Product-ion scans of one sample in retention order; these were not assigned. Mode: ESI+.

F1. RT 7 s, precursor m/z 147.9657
strong (>30%): 84.960
medium (5-30%): 97.007 102.970 111.023 121.027 125.002
weak (<5%): 106.991 120.980 121.949 139.019

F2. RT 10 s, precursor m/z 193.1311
strong (>30%): 84.959 100.991 132.972 135.044 146.968 146.997 160.964 164.981 165.010 178.960

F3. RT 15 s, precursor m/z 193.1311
strong (>30%): 84.960 100.991 132.972 135.044 146.971 146.997 164.980 165.009 174.992 178.960

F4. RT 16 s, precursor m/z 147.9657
strong (>30%): 84.960
medium (5-30%): 97.008 102.970 111.023 121.027 125.002
weak (<5%): 103.939 106.992 120.980 139.017

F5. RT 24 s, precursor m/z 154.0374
strong (>30%): 84.960 88.952 91.939 92.948 102.970 128.987 138.954 143.002
medium (5-30%): 114.971 120.943

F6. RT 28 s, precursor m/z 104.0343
strong (>30%): 68.982 86.993
weak (<5%): 85.963 86.955

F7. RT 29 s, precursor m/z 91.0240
strong (>30%): 72.937
medium (5-30%): 59.940 70.998 77.008
weak (<5%): 58.998

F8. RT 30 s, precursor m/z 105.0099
strong (>30%): 68.982 86.993
medium (5-30%): 69.983 87.993

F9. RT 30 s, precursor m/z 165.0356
strong (>30%): 68.982 86.993 101.008 114.988 119.018 132.998 147.026 151.009
medium (5-30%): 105.003 129.016

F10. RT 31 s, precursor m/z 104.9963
strong (>30%): 68.982 86.993
medium (5-30%): 69.983 87.994
weak (<5%): 86.955 86.967

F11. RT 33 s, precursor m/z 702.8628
strong (>30%): 90.977 158.964 226.951
medium (5-30%): 294.939 362.925 430.913
weak (<5%): 226.991 227.954 363.934 498.904

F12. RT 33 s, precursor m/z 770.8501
strong (>30%): 90.977 158.964 226.951
medium (5-30%): 294.939 362.926 430.913
weak (<5%): 227.954 363.927 498.902 566.882

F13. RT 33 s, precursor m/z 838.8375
strong (>30%): 90.977 158.964 226.951 430.913
medium (5-30%): 294.938 362.926 498.901
weak (<5%): 227.954 431.917 566.886

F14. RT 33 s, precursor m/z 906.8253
strong (>30%): 90.977 158.964 226.951
medium (5-30%): 294.938 362.926 430.913 498.900
weak (<5%): 227.954 566.887 634.875

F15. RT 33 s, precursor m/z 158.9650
strong (>30%): 90.977 91.980
medium (5-30%): 92.981
weak (<5%): 68.835

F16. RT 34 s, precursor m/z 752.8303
strong (>30%): 90.977 106.950 122.924 158.964 174.938 226.951 242.925
medium (5-30%): 362.926 378.900 430.913

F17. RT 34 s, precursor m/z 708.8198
strong (>30%): 283.070 299.044
medium (5-30%): 80.948 82.945 96.922 112.895 216.923 244.871 284.073 302.830

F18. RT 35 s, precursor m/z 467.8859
strong (>30%): 164.929 207.972 283.070
medium (5-30%): 80.948 96.922 169.986 261.087 284.075 288.862 299.044

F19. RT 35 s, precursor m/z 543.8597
strong (>30%): 283.070
medium (5-30%): 80.948 164.930 284.072
weak (<5%): 186.912 196.865 254.823 312.783 425.012 426.014

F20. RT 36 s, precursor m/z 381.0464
strong (>30%): 261.088 283.070
medium (5-30%): 164.930
weak (<5%): 157.133 261.137 262.089 284.073

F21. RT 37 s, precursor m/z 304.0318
strong (>30%): 146.982 206.055
medium (5-30%): 184.072 220.037
weak (<5%): 86.096 142.948 175.118 206.010 207.057 218.148

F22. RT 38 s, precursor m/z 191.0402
strong (>30%): 62.982 154.942 172.952 174.014 174.997 191.040
medium (5-30%): 134.045 136.932 147.002 173.029

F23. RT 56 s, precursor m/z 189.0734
strong (>30%): 174.989 189.073
medium (5-30%): 82.942 118.962 133.950 146.996 156.977 161.982 170.914 170.989

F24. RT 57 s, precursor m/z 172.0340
strong (>30%): 132.081 160.014 161.011
medium (5-30%): 81.945 116.966 117.966 118.963 131.981 145.998 159.015

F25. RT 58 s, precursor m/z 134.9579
strong (>30%): 84.960
weak (<5%): 51.614 59.475 62.956

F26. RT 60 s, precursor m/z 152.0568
strong (>30%): 84.960
medium (5-30%): 102.970 120.981 152.057
weak (<5%): 88.953 104.948 105.965 106.964 116.986 134.996

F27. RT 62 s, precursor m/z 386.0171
strong (>30%): 120.966 174.038
medium (5-30%): 119.010 234.997
weak (<5%): 136.062 136.932 152.057 172.951 271.985 306.080

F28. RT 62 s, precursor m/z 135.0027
strong (>30%): 84.960
medium (5-30%): 87.100 102.970

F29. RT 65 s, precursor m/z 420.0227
strong (>30%): 287.980 305.991 420.021
medium (5-30%): 154.941 269.970 402.011
weak (<5%): 136.932 172.951 365.991 383.998

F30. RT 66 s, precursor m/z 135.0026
strong (>30%): 84.960
weak (<5%): 73.040

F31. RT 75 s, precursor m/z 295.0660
strong (>30%): 159.028
medium (5-30%): 159.056 218.868 261.890 263.904 277.921
weak (<5%): 164.923 236.966 264.995 290.888

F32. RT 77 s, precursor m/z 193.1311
strong (>30%): 84.960 100.991 132.971 135.044 146.996 164.980 165.008 178.957 183.019 193.128

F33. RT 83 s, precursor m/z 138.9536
strong (>30%): 121.040
medium (5-30%): 84.960
weak (<5%): 56.069 74.097 92.948

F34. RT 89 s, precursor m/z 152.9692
strong (>30%): 84.960
medium (5-30%): 102.970
weak (<5%): 88.952 97.008 104.948 106.963 116.985 120.981 125.002 134.996

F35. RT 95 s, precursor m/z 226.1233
strong (>30%): 162.084 179.112 180.118 226.122
medium (5-30%): 90.976 134.090 135.096 163.092 208.960 212.965

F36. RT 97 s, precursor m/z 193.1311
strong (>30%): 84.960 116.975 132.972 135.044 146.968 164.980 165.011 174.991 178.958 193.128

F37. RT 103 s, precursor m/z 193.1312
strong (>30%): 84.960 132.969 135.044 164.980 165.010 178.959
medium (5-30%): 116.975 146.997 160.962 174.991

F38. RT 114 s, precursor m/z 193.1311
strong (>30%): 84.960 100.991 116.975 132.969 135.044 146.968 164.981 165.010 174.991 178.959

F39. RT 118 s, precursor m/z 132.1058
strong (>30%): 87.100 104.963
medium (5-30%): 56.942 72.937 74.953 86.096 86.953 88.969 90.948 118.943

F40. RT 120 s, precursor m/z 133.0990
strong (>30%): 56.942 72.937 74.952 86.096 87.100 90.948 104.963 118.942
medium (5-30%): 88.968 102.948

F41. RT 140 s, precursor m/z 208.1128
strong (>30%): 162.108 208.112
medium (5-30%): 135.097 161.101
weak (<5%): 84.959 163.001 163.110 178.948 190.952 190.992

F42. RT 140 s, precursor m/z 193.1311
strong (>30%): 84.960 116.976 132.972 135.044 146.967 160.967 164.980 165.009 178.959 193.128

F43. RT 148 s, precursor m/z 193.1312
strong (>30%): 84.959 116.976 132.971 135.044 146.968 160.965 164.983 165.009 178.960 178.974

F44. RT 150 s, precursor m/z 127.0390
strong (>30%): 113.019 127.035
medium (5-30%): 99.003 109.028
weak (<5%): 80.993 81.070 82.065 95.008 97.008 111.023

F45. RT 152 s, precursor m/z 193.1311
strong (>30%): 84.960 116.976 132.971 135.044 160.966 164.980 165.008 178.974
medium (5-30%): 146.969 150.981

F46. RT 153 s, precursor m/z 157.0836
strong (>30%): 84.960 88.952 128.986
medium (5-30%): 91.940 102.970 106.963 112.966 114.971 129.986 143.002

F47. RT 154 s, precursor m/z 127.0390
strong (>30%): 113.019 127.035
medium (5-30%): 95.008 99.003 109.028
weak (<5%): 80.993 82.064 97.008 109.065 111.022

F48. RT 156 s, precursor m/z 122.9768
strong (>30%): 72.936 86.954 90.903 95.049 99.001 113.019
medium (5-30%): 67.053 79.053 90.946 104.962

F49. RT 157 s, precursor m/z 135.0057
strong (>30%): 84.960
medium (5-30%): 102.971
weak (<5%): 66.348

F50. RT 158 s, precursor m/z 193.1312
strong (>30%): 116.976 132.971 135.044 160.967 164.980 178.973
medium (5-30%): 84.960 146.968 150.982 165.008

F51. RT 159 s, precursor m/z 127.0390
strong (>30%): 113.019 127.035
medium (5-30%): 99.003
weak (<5%): 57.044 81.069 82.064 95.008 97.007 109.027 111.022

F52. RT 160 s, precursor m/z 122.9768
strong (>30%): 72.936 95.049 99.002
medium (5-30%): 79.054 86.954 90.902 90.947 96.043 104.963 113.017

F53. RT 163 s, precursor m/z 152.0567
strong (>30%): 84.960
medium (5-30%): 102.970 120.981 152.056
weak (<5%): 88.953 105.964 106.964 111.023 116.986 134.996

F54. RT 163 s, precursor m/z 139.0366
strong (>30%): 74.096 84.960
medium (5-30%): 88.953 96.080 102.970 111.024 114.089

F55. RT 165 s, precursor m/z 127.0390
strong (>30%): 113.019
medium (5-30%): 95.007 99.003
weak (<5%): 81.069 82.064 84.044 97.006 100.076 109.027 111.022

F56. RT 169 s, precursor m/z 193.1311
strong (>30%): 132.972 135.044 178.973
medium (5-30%): 84.960 116.976 146.968 150.981 160.965 164.980 165.008

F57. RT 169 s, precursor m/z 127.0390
strong (>30%): 113.019
medium (5-30%): 99.003
weak (<5%): 57.044 80.992 82.065 95.008 97.007 109.028 111.023 125.039

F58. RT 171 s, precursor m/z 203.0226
strong (>30%): 189.003
medium (5-30%): 86.096 170.994 171.062 174.985 185.000
weak (<5%): 84.960 158.990 173.005 184.971

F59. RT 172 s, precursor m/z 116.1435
strong (>30%): 84.960
medium (5-30%): 102.970 116.143
weak (<5%): 56.965 70.065 71.952 74.096 88.076

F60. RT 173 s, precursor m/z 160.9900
strong (>30%): 98.959 132.980 146.995 159.014
medium (5-30%): 92.950 96.938 116.965 118.965 130.983 132.956

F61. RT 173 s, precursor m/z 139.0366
strong (>30%): 74.096 84.960
medium (5-30%): 58.946 88.953 96.077 102.970 114.089

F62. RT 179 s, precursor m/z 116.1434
strong (>30%): 84.960
medium (5-30%): 102.970 116.143
weak (<5%): 56.965 70.065 71.952 74.096 88.076

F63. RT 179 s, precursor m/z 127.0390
strong (>30%): 113.019 127.035
medium (5-30%): 99.003
weak (<5%): 80.992 81.070 82.065 95.008 97.007 109.027 111.023

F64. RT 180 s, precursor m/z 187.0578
strong (>30%): 116.966 144.997 172.992
medium (5-30%): 80.945 130.982 131.953 144.961 154.984 159.985 187.058

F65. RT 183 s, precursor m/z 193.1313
strong (>30%): 116.977 132.969 135.044 160.965 164.980 178.972
medium (5-30%): 90.948 146.967 150.980 165.008

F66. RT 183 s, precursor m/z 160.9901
strong (>30%): 98.959 146.994 159.014
medium (5-30%): 92.949 96.938 114.948 116.965 118.964 132.955 132.981

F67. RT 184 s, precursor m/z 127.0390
strong (>30%): 113.019
medium (5-30%): 99.003 111.022
weak (<5%): 57.045 80.992 81.069 82.064 95.008 97.006 109.027

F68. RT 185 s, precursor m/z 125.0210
strong (>30%): 88.952 111.023
medium (5-30%): 79.054 93.013 97.008 106.963

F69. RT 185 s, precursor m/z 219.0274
strong (>30%): 205.011
medium (5-30%): 84.960 154.939 172.952 175.001 187.000 190.995 203.144 206.978 219.025

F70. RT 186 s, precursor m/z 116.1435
strong (>30%): 84.960
medium (5-30%): 102.970 116.143
weak (<5%): 56.965 70.065 71.952 74.096 88.076

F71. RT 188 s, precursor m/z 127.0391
strong (>30%): 113.019
medium (5-30%): 95.009 99.003
weak (<5%): 80.992 81.069 82.064 97.007 100.076 109.027 111.022

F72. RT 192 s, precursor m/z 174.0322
strong (>30%): 160.014 161.010
medium (5-30%): 98.959 114.964 116.966 117.966 130.981 131.982 132.081 159.015

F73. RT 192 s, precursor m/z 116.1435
strong (>30%): 84.960
medium (5-30%): 102.970 116.143
weak (<5%): 56.965 70.065 71.952 74.096 88.076

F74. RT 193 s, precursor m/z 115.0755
strong (>30%): 55.018 64.927 69.033 69.070 70.065 74.097 87.044 87.055 88.076 97.064

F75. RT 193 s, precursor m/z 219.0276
strong (>30%): 205.011
medium (5-30%): 84.959 154.940 172.950 173.013 175.001 186.996 190.957 190.995 206.980

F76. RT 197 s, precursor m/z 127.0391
strong (>30%): 113.019
medium (5-30%): 95.008 99.003
weak (<5%): 80.992 81.069 82.065 97.007 100.076 109.028 111.022

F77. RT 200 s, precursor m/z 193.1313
strong (>30%): 90.948 116.977 132.974 135.044 147.966 150.974 160.965 164.981 178.972 193.133

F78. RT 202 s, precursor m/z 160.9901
strong (>30%): 96.937 98.959 146.993 159.014
medium (5-30%): 114.948 115.015 116.965 132.956 132.980 146.973

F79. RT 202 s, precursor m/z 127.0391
strong (>30%): 113.019
medium (5-30%): 95.008 99.003 109.029 111.023
weak (<5%): 80.992 81.033 81.070 97.007 125.039

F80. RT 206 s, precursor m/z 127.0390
strong (>30%): 113.019
medium (5-30%): 99.003 109.028 111.023
weak (<5%): 80.992 81.033 81.070 82.065 95.008 97.007

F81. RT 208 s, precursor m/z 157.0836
strong (>30%): 88.952
medium (5-30%): 84.960 92.949 106.963 112.966 114.970 128.987 129.986 143.002 144.001

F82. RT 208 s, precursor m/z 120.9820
strong (>30%): 71.952 72.937 79.054 85.963 90.948 95.049 104.070 104.964 105.034

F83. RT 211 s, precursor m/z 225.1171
strong (>30%): 179.111 225.117
medium (5-30%): 84.960 134.091 136.069 161.102 162.085 194.961 210.952
weak (<5%): 179.147

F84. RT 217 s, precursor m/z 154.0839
strong (>30%): 84.960 113.019 141.013
medium (5-30%): 85.963 86.954 90.903 90.948 99.003 123.003 140.940

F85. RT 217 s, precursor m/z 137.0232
strong (>30%): 74.096 84.960 88.952
medium (5-30%): 96.078 102.970 106.964 111.023 114.088 120.980
weak (<5%): 111.040

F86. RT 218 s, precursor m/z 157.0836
strong (>30%): 88.952 157.082
medium (5-30%): 84.960 92.950 106.963 112.966 114.971 128.987 129.984 143.001

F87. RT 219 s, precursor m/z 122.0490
strong (>30%): 72.937 79.054 85.963 95.049 104.070 105.033 106.944

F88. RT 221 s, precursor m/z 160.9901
strong (>30%): 132.957 146.993 159.014
medium (5-30%): 96.938 98.959 114.948 115.014 116.966 129.031 132.981

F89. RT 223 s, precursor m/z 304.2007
strong (>30%): 204.112 304.201
medium (5-30%): 147.054 163.079 164.080 202.107 203.111
weak (<5%): 145.049 146.053 162.077

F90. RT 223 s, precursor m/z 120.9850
strong (>30%): 85.963 95.049 100.104 100.894 104.071 104.962 105.034 106.944

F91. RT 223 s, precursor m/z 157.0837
strong (>30%): 88.953
medium (5-30%): 84.960 92.900 92.950 106.963 112.966 114.971 128.987 142.938 143.001

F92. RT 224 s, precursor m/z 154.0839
strong (>30%): 84.960 113.019 141.013
medium (5-30%): 85.963 86.954 90.903 90.947 99.003 123.003 140.940

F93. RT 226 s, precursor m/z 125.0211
strong (>30%): 111.023
medium (5-30%): 88.953 92.949 93.012 97.008
weak (<5%): 78.997 84.081 96.985 97.065 106.963

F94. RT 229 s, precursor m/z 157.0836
strong (>30%): 88.952
medium (5-30%): 84.960 92.950 106.963 112.966 114.970 128.987 142.937 143.001 157.085

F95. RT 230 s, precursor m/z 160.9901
strong (>30%): 96.938 132.957 146.994 159.014
medium (5-30%): 98.959 114.948 115.015 116.966 129.030 132.980

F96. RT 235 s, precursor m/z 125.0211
strong (>30%): 111.023
medium (5-30%): 88.952 93.013 97.007 106.962
weak (<5%): 97.064 108.045 110.958

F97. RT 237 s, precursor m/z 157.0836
strong (>30%): 88.952
medium (5-30%): 84.960 92.901 92.950 106.963 114.971 128.986 129.986 142.937 143.001

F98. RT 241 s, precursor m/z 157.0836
strong (>30%): 88.952
medium (5-30%): 84.960 92.900 92.950 106.963 112.966 114.971 128.986 129.986 143.001

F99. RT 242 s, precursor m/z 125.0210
strong (>30%): 111.023
medium (5-30%): 88.953 93.013 97.007
weak (<5%): 78.997 91.037 92.950 97.064 97.077 106.963

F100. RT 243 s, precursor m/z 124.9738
strong (>30%): 111.023
medium (5-30%): 78.997 88.952 93.013 97.007
weak (<5%): 97.028 97.076 106.962

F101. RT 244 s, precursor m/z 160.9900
strong (>30%): 96.937 115.014 132.957 146.993 159.013
medium (5-30%): 98.959 114.948 116.966 129.031 146.973

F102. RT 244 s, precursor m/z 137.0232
strong (>30%): 74.096 84.960 88.952
medium (5-30%): 96.079 102.970 111.023 114.089 120.980
weak (<5%): 106.962 112.966

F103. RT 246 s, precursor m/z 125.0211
strong (>30%): 111.023
medium (5-30%): 88.953 93.013 97.008
weak (<5%): 78.997 79.054 97.064 106.963

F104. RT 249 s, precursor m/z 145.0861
strong (>30%): 84.960
medium (5-30%): 98.986 102.970 116.997 130.982 135.008
weak (<5%): 56.965 99.044 116.966 120.981

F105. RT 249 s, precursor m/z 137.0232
strong (>30%): 74.096 84.960 88.952
medium (5-30%): 102.970 106.964 111.023 114.089 120.981
weak (<5%): 96.079 125.039

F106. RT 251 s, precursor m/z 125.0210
strong (>30%): 111.023
medium (5-30%): 79.054 88.952 93.013 97.008
weak (<5%): 78.997 92.950 97.064 106.963

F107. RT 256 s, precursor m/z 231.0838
strong (>30%): 231.084
medium (5-30%): 84.959 183.912 184.969 185.012 198.987 201.922 203.022 217.037 217.955

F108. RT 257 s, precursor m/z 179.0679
strong (>30%): 72.937 84.960 90.948 104.963 118.942 119.018 122.974 132.959 136.953 150.967

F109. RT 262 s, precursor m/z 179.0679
strong (>30%): 90.948 104.963 132.955 136.953 150.969 179.064
medium (5-30%): 84.960 118.942 119.018 122.973

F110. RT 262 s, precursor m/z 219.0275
strong (>30%): 205.010
medium (5-30%): 84.960 172.949 175.001 186.995 187.035 190.996
weak (<5%): 169.018 191.059 206.980

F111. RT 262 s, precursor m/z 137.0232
strong (>30%): 74.096 84.960 88.953
medium (5-30%): 96.078 102.970 106.963 111.024 114.089 120.981 125.039

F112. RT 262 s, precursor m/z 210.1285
strong (>30%): 150.085 192.096 193.102
medium (5-30%): 148.106 149.079 151.091 163.117 191.089
weak (<5%): 164.124 210.128

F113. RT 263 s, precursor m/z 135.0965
strong (>30%): 84.960 135.097
weak (<5%): 89.064 102.970 120.076

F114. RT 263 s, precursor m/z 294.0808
strong (>30%): 265.079 266.086 284.096
medium (5-30%): 84.960 178.048 179.053 197.064 248.077 283.090 294.080

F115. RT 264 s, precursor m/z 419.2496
strong (>30%): 192.095 193.101 210.128
medium (5-30%): 150.085 151.091 191.089
weak (<5%): 148.106 149.079 194.106 211.131

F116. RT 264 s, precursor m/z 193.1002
strong (>30%): 152.094
medium (5-30%): 123.096 124.100 148.104 150.085 150.115 151.091
weak (<5%): 84.960 122.090 175.088

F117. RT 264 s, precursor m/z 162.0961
strong (>30%): 88.968 104.963 132.958 136.106 137.112
medium (5-30%): 72.937 74.953 90.948 105.935 150.968

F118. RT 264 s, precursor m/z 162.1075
strong (>30%): 84.960 135.099 136.106 162.109
medium (5-30%): 102.969 133.084 134.091 145.084
weak (<5%): 120.979 144.077

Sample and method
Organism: Mus musculus
Acquired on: Q Exactive HF
This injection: material: pancreatic islets
Data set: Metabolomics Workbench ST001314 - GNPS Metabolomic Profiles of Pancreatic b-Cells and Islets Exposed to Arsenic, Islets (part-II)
